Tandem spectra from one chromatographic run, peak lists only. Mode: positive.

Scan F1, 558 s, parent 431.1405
103.907,15 | 126.964,15 | 226.949,100 | 227.949,23 | 229.956,15 | 294.932,27 | 358.121,15 | 362.923,48 | 408.307,15 | 427.155,14

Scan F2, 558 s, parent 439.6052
220.053,21 | 233.105,20 | 315.003,19 | 352.271,22 | 353.134,32 | 371.157,39 | 376.898,24 | 401.329,19 | 422.185,22 | 437.235,100

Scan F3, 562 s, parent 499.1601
159.000,89 | 227.002,68 | 316.771,19 | 363.014,100 | 428.338,19 | 431.015,58 | 457.450,20 | 459.064,22 | 463.398,21 | 496.939,21

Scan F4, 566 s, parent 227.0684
90.975,24 | 143.073,14 | 145.955,20 | 158.963,100 | 167.142,17 | 169.074,19 | 184.978,17 | 194.114,23 | 197.097,23 | 225.113,19

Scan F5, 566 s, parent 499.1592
95.858,8 | 101.960,8 | 226.951,100 | 226.998,8 | 227.955,9 | 294.971,8 | 362.924,16 | 430.929,8 | 496.303,14 | 496.368,8

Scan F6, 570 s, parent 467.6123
89.020,78 | 129.985,49 | 133.027,70 | 158.961,49 | 226.950,52 | 265.999,48 | 271.259,66 | 329.253,66 | 464.770,55 | 465.309,100

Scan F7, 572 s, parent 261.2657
95.860,90 | 122.094,68 | 150.932,100 | 159.195,17 | 177.082,87 | 197.195,88 | 247.300,22 | 259.103,55 | 259.186,23

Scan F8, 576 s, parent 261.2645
89.917,73 | 99.933,83 | 189.120,100 | 190.189,87 | 217.154,44 | 231.223,79 | 245.092,73 | 259.070,50 | 259.112,67 | 259.189,69

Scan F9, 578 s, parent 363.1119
96.881,17 | 158.963,31 | 163.107,18 | 196.949,11 | 226.949,100 | 227.961,18 | 336.912,13 | 361.143,22 | 361.312,11 | 361.365,14

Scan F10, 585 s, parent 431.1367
90.979,14 | 100.072,12 | 106.956,12 | 158.966,13 | 200.819,11 | 226.951,100 | 228.957,11 | 294.936,19 | 362.925,38 | 429.311,28

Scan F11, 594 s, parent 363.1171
146.894,12 | 158.941,9 | 158.961,44 | 226.950,100 | 227.952,14 | 289.091,12 | 294.943,4 | 325.128,5 | 361.107,23 | 361.152,20

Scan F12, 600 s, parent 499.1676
125.066,8 | 127.039,9 | 158.967,9 | 226.949,100 | 226.976,11 | 362.924,23 | 364.951,11 | 425.176,9 | 430.909,9 | 497.249,10

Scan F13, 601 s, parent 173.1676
85.868,100 | 92.714,25 | 171.130,23

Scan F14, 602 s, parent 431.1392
90.975,13 | 129.987,15 | 158.964,21 | 184.892,15 | 226.951,100 | 249.982,13 | 320.864,21 | 366.284,15 | 429.245,16 | 429.319,14

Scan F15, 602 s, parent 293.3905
104.992,43 | 158.965,35 | 160.132,100 | 161.138,27 | 161.197,15 | 207.763,53 | 226.947,70 | 236.130,36 | 236.151,11 | 273.222,37

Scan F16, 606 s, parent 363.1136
86.891,21 | 134.082,27 | 158.963,100 | 167.866,26 | 226.949,76 | 229.080,28 | 290.325,19 | 361.107,20 | 361.138,32 | 361.304,18

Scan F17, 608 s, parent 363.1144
159.004,56 | 204.014,14 | 227.006,100 | 228.009,30 | 242.890,18 | 275.020,19 | 275.284,23 | 361.197,30 | 361.243,19 | 361.315,23

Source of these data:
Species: Homo sapiens
Mass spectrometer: maXis
This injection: clinical group: healthy; extract: ethanol-water (1:1); method: electrospray ionization (positive), C18 reverse phase, maXis Impact; material: skin swab
Project: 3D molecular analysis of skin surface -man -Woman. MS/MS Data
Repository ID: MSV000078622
